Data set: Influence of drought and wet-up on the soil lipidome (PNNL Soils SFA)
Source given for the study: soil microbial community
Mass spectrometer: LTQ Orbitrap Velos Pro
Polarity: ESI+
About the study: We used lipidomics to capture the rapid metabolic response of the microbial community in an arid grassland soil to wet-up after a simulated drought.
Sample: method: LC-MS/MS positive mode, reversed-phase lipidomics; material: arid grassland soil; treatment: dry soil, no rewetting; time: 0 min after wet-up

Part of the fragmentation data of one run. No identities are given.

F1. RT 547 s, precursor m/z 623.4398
MAJOR, 25-100%: 565.304 605.445 | MINOR, 0-25%: 479.285 510.457 539.424 547.456 555.362 567.434 579.411 587.446 604.806

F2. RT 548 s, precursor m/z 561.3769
MAJOR, 25-100%: 176.948 | MINOR, 0-25%: 144.948 251.004 487.345 493.310 505.187 542.532 543.367

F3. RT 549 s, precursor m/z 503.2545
MAJOR, 25-100%: 133.046 485.380 | MINOR, 0-25%: 147.005 187.016 189.024 205.037 243.074 281.062 321.213 353.120 369.144 377.380 400.351 426.309 435.354 444.327 445.302 447.279 467.338 468.297 475.354 484.505 486.323

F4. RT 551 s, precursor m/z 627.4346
MAJOR, 25-100%: 569.409 609.426 | MINOR, 0-25%: 371.260 423.299 501.373 503.229 514.454 525.405 539.529 541.413 543.246 551.498 555.493 557.436 559.288 563.438 567.516 568.731 570.012 571.352 581.396 583.525 591.547 595.502 599.449 610.304

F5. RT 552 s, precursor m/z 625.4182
MAJOR, 25-100%: 91.896 109.099 114.881 135.117 191.203 198.082 199.179 249.906 263.091 265.912 279.122 283.867 289.140 295.190 315.086 329.917 336.008 336.880 345.167 347.870 373.053 440.494 443.160 499.202 512.280 533.194 569.232

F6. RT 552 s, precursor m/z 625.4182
MAJOR, 25-100%: 567.376 607.468 | MINOR, 0-25%: 369.200 467.327 485.281 499.247 501.301 509.443 512.301 523.242 537.465 539.362 549.380 551.408 555.388 556.455 557.325 565.468 566.470 569.203 579.434 580.384 581.356 589.480 593.479 597.389 606.669 608.322

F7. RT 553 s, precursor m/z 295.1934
MAJOR, 25-100%: 238.999 277.263 | MINOR, 0-25%: 109.145 111.099 123.104 137.129 151.149 165.133 171.168 179.180 211.109 235.148 237.238 249.241 259.212 260.222 267.079 278.114

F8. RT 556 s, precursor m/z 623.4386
MAJOR, 25-100%: 565.413 605.440 | MINOR, 0-25%: 367.215 479.272 497.463 499.349 507.384 509.454 510.375 521.366 524.403 535.367 537.353 539.430 547.452 553.345 554.335 555.346 563.471 564.786 567.317 577.399 579.410 587.524 591.379 595.426 604.819 606.316

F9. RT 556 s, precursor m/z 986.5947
MAJOR, 25-100%: 132.101 266.289 284.294 302.304 304.723 316.848 414.281 421.195 891.499 950.582 968.576

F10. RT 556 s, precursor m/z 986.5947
MAJOR, 25-100%: 968.672 | MINOR, 0-25%: 302.248 483.270 654.731 729.612 873.652 887.645 900.702 902.809 910.604 917.641 918.584 923.734 924.691 926.412 927.561 928.659 932.724 941.678 942.716 949.613 950.739 951.761 953.829 954.754 964.718 967.698 969.623

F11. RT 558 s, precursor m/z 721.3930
MAJOR, 25-100%: 581.474 585.365 619.404 653.345 702.576 703.539 | MINOR, 0-25%: 477.411 491.521 513.263 533.412 563.354 569.329 583.222 595.471 597.322 608.548 635.445 637.451 651.562 654.279 661.615 663.543 665.327 667.477 677.507 684.620 685.558 704.485

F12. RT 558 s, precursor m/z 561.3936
MAJOR, 25-100%: 177.001 425.290 493.351 543.415 | MINOR, 0-25%: 144.969 251.047 301.170 303.109 317.242 357.192 359.186 369.171 371.203 407.232 423.261 427.274 437.275 475.330 477.359 491.350 505.295 515.505 517.387 525.475 542.436

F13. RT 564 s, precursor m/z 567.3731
MAJOR, 25-100%: 375.215 | MINOR, 0-25%: 135.116 219.101 223.097 235.096 273.148 275.127 277.143 285.148 289.142 291.158 293.138 303.158 339.195 341.210 345.205 355.190 357.205 359.221 363.181 373.199 387.216 411.251 413.232 425.266 429.262 431.278 443.278

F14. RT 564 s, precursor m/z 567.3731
MAJOR, 25-100%: 443.315 499.353 549.398 | MINOR, 0-25%: 341.244 359.214 363.130 375.203 429.444 431.260 441.360 442.449 481.329 483.355 497.428 498.512 511.259 523.418 531.523 548.447

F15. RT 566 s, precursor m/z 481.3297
MAJOR, 25-100%: 413.244 463.395 | MINOR, 0-25%: 273.119 289.129 341.245 345.186 357.208 395.264 397.298 411.322 425.292 445.384 462.538

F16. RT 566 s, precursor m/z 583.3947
MAJOR, 25-100%: 515.347 564.489 565.419 | MINOR, 0-25%: 283.238 307.122 361.221 363.227 373.308 377.230 378.233 379.218 391.256 413.309 431.267 443.284 447.274 458.328 459.298 481.364 497.352 499.331 513.379 514.448 527.340 538.406 539.393 547.422 566.377

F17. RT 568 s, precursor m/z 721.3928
MAJOR, 25-100%: 585.272 619.320 653.399 702.555 703.483 | MINOR, 0-25%: 491.503 513.227 533.409 563.335 569.298 581.294 590.452 597.338 608.475 622.533 635.421 637.370 651.435 652.578 661.538 663.484 665.373 675.516 684.566 685.526 689.581 693.314 704.310

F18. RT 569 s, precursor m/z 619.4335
MAJOR, 25-100%: 493.403 495.364 551.409 601.505 | MINOR, 0-25%: 291.130 343.239 345.216 347.173 415.251 483.345 533.440 547.338 549.341 550.752 563.386 583.420 600.658

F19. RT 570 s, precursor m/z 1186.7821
MAJOR, 25-100%: 775.567 920.668 1041.660 | MINOR, 0-25%: 394.304 539.399 555.382 648.471 662.585 700.478 761.501 793.541 874.645 898.646 902.625 906.670 928.768 1019.781 1059.874 1087.851 1142.790 1158.810 1168.817

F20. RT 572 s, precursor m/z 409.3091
MAJOR, 25-100%: 391.327 | MINOR, 0-25%: 201.114 227.219 229.134 255.258 267.178 269.184 283.177 285.175 293.173 297.214 307.262 311.232 321.249 325.302 327.321 335.376 339.209 349.376 351.247 353.239 363.372 367.264 373.352 381.328 390.362 392.398

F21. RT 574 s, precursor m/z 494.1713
MAJOR, 25-100%: 240.231 | MINOR, 0-25%: 92.969 95.085 109.101 135.116 137.096 195.137 196.146 230.248 240.267 258.242 258.280 278.120 290.145 426.266 466.385 476.405 494.173

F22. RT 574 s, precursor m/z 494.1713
MAJOR, 25-100%: 240.164 476.356 | MINOR, 0-25%: 195.148 258.291 290.094 370.228 381.285 383.288 392.329 406.166 410.296 424.417 425.315 426.224 434.365 435.429 438.307 445.203 448.379 449.532 450.364 458.433 459.344 462.361 466.422 475.410 477.288 480.093

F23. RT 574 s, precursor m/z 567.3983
MAJOR, 25-100%: 375.214 | MINOR, 0-25%: 135.116 219.101 235.096 273.148 275.127 277.143 285.148 289.143 291.159 293.138 303.158 339.194 341.210 345.204 355.190 356.193 357.204 358.208 359.220 363.181 373.200 374.204 387.215 411.251 429.261 431.277 443.278

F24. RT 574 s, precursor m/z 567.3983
MAJOR, 25-100%: 443.351 498.565 499.375 549.443 | MINOR, 0-25%: 341.249 357.276 358.282 359.282 363.317 373.283 374.293 375.271 429.339 430.367 431.316 441.431 442.356 481.392 483.406 497.554 500.020 511.343 531.526 548.481

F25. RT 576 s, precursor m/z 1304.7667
MAJOR, 25-100%: 1045.670 1173.668 | MINOR, 0-25%: 667.647 780.548 785.630 914.646 927.646 932.688 1074.577 1172.173 1176.988 1177.951 1272.691 1285.860 1286.873

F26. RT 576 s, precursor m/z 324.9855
MAJOR, 25-100%: 307.260 | MINOR, 0-25%: 81.116 109.124 137.103 171.136 175.137 191.229 193.164 203.070 222.190 225.196 229.169 239.244 241.012 249.250 251.315 254.297 255.228 267.220 269.272 279.277 283.185 288.352 289.319 293.232 297.186 306.331 308.372

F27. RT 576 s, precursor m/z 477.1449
MAJOR, 25-100%: 458.492 459.355 | MINOR, 0-25%: 305.138 318.230 337.254 351.272 353.099 367.207 375.183 382.370 393.261 395.022 403.353 407.327 409.227 417.410 419.302 420.265 421.259 423.407 431.408 433.382 435.352 441.402 442.315 445.277 449.296 460.334

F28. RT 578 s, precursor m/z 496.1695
MAJOR, 25-100%: 478.320 479.444 | MINOR, 0-25%: 184.009 240.146 241.154 276.153 282.276 292.085 342.330 355.300 370.730 382.389 394.294 400.377 410.248 412.228 427.282 428.286 436.365 439.376 440.306 446.964 450.516 452.427 460.377 464.394 468.413 476.062

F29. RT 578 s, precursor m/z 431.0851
MAJOR, 25-100%: 342.981 | MINOR, 0-25%: 340.978 342.014 361.005 413.308

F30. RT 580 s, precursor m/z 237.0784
MAJOR, 25-100%: 195.062 219.182 | MINOR, 0-25%: 81.099 137.178 145.171 147.117 149.048 161.164 163.016 165.063 175.142 191.203 193.210 201.249 205.147 209.217

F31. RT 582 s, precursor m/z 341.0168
MAJOR, 25-100%: 267.236 322.311 323.207 324.950 | MINOR, 0-25%: 102.127 137.064 189.219 215.177 219.010 226.995 257.197 268.265 269.217 273.206 280.331 285.172 295.322 298.335 299.207 305.297 308.334 309.272 313.324 325.969 327.076

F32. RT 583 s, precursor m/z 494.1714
MAJOR, 25-100%: 476.409 477.431 | MINOR, 0-25%: 123.144 190.156 234.876 332.384 340.279 381.376 409.251 410.163 425.221 426.276 431.373 433.842 434.502 435.534 437.423 438.476 440.380 445.067 446.684 448.458 458.421 459.464 464.297 466.429 475.350 483.184

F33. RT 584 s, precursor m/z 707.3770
MAJOR, 25-100%: 605.343 619.379 639.270 651.374 688.806 689.538 | MINOR, 0-25%: 499.193 513.335 555.383 567.259 571.309 581.307 583.291 621.378 623.360 633.401 637.524 639.950 649.497 650.699 663.633 670.581 671.565 675.463 690.414

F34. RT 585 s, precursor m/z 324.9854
MAJOR, 25-100%: 254.294 307.196 | MINOR, 0-25%: 95.115 123.152 169.123 177.124 187.127 193.117 209.192 211.186 213.204 219.092 233.214 240.128 241.222 255.214 256.271 265.107 267.166 269.156 271.252 279.267 283.256 289.198 296.241 297.235 306.314 309.123

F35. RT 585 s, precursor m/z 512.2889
MAJOR, 25-100%: 484.301 493.435 494.409 | MINOR, 0-25%: 211.029 255.124 267.255 290.227 307.170 372.287 410.331 427.290 428.378 441.376 442.353 443.267 444.265 452.421 454.499 456.257 466.387 468.373 469.360 476.375 477.455 480.450 483.300 485.358 495.376

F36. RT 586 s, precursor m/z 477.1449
MAJOR, 25-100%: 459.361 | MINOR, 0-25%: 345.202 353.196 367.138 375.323 389.312 391.111 393.341 395.049 403.302 407.358 409.207 416.444 417.341 419.367 421.262 423.332 431.305 433.411 435.371 441.375 445.303 449.323 458.381 460.285

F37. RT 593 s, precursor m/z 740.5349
MAJOR, 25-100%: 403.202 | MINOR, 0-25%: 109.101 121.101 132.102 135.117 161.059 203.033 204.037 221.045 247.235 278.252 327.086 328.088 347.141 366.297 410.272 459.265 546.529 722.555

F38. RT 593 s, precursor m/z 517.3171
MAJOR, 25-100%: 95.085 97.100 109.100 121.101 133.101 135.116 135.150 137.133 149.133 162.022 172.062 215.784 267.172 341.170 361.310 372.325 379.187 380.196 390.373 392.214 426.406 440.322 449.259 473.295 493.879 499.311 499.451

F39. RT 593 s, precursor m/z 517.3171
MAJOR, 25-100%: 498.474 499.380 | MINOR, 0-25%: 359.220 377.195 393.030 397.215 403.425 407.123 415.381 419.151 429.327 431.337 433.323 440.443 443.270 447.356 448.385 449.321 457.386 458.285 460.684 461.334 471.459 473.322 481.319 485.408 489.560 500.235

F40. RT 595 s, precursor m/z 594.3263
MAJOR, 25-100%: 576.412 | MINOR, 0-25%: 151.137 187.892 205.116 215.956 223.162 343.270 361.317 379.311 384.200 532.379 550.416 575.451 577.433

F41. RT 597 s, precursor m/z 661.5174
MAJOR, 25-100%: 380.257 | MINOR, 0-25%: 380.888 573.406 593.416 625.511 642.528 643.504

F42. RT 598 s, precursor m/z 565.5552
MAJOR, 25-100%: 282.245 283.259 284.252 441.337 497.340 547.385 | MINOR, 0-25%: 248.229 266.256 339.267 357.180 361.203 373.219 395.326 425.368 427.290 429.258 439.325 463.353 479.419 481.362 495.348 496.507 509.351 529.395 548.402

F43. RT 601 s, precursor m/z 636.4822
MAJOR, 25-100%: 618.411 | MINOR, 0-25%: 357.314 358.382 431.400 432.354 495.442 496.470 510.300 511.405 512.259 537.493 548.367 550.435 552.443 566.540 567.534 568.366 578.460 579.515 580.404 581.314 591.498 592.453 600.418 601.546 604.441 608.319 619.382

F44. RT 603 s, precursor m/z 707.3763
MAJOR, 25-100%: 639.384 688.571 689.520 | MINOR, 0-25%: 164.032 463.356 566.742 567.349 571.313 581.256 583.324 593.659 594.481 605.326 619.361 621.489 623.216 637.453 638.580 647.565 648.884 649.540 651.397 661.632 670.547 671.513 675.505 679.537 690.399

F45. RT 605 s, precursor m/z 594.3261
MAJOR, 25-100%: 576.400 | MINOR, 0-25%: 215.925 223.160 361.283 379.287 525.393 526.363 532.500 550.433 558.522 575.524 577.421

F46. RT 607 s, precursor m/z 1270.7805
MAJOR, 25-100%: 1040.750 1045.665 1139.661 1252.875 | MINOR, 0-25%: 555.157 633.572 746.538 785.581 893.707 914.699 932.687 996.810 1018.701 1072.815 1111.517 1125.193 1140.466 1176.197 1176.961 1201.825 1202.837 1210.605 1212.900 1226.920 1234.769 1238.879 1249.965 1254.564

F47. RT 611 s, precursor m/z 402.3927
MAJOR, 25-100%: 347.164 384.241 385.306 | MINOR, 0-25%: 187.101 221.042 275.222 276.121 277.165 278.212 290.158 301.146 305.230 319.266 328.238 332.309 334.279 342.269 345.221 346.290 356.258 357.330 358.436 360.396 366.280 367.321 374.234 375.214 386.384

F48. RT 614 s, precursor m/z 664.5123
MAJOR, 25-100%: 550.550 551.491 608.463 646.558 | MINOR, 0-25%: 245.235 246.227 358.287 359.279 419.408 420.465 438.441 526.453 528.528 532.556 533.570 552.409 578.424 594.568 595.437 596.535 606.497 607.514 628.392 629.476 632.532 636.675 645.610 647.514

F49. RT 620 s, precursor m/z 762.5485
MAJOR, 25-100%: 281.086 482.397 744.599 | MINOR, 0-25%: 167.013 195.051 464.412 478.457 492.398 508.388 526.402 594.348 605.517 726.603 743.719 745.606

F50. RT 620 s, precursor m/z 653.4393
MAJOR, 25-100%: 293.111 483.352 551.381 565.434 585.402 635.512 | MINOR, 0-25%: 291.156 307.141 349.211 361.237 363.253 375.196 395.288 415.308 417.312 427.269 431.279 497.377 506.416 513.304 517.398 529.396 569.353 583.393 597.258 617.547 625.526 634.795

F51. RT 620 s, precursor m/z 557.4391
MAJOR, 25-100%: 465.463 483.461 539.495 | MINOR, 0-25%: 391.406 409.453 427.453 466.201 501.267 521.419 538.655 540.586
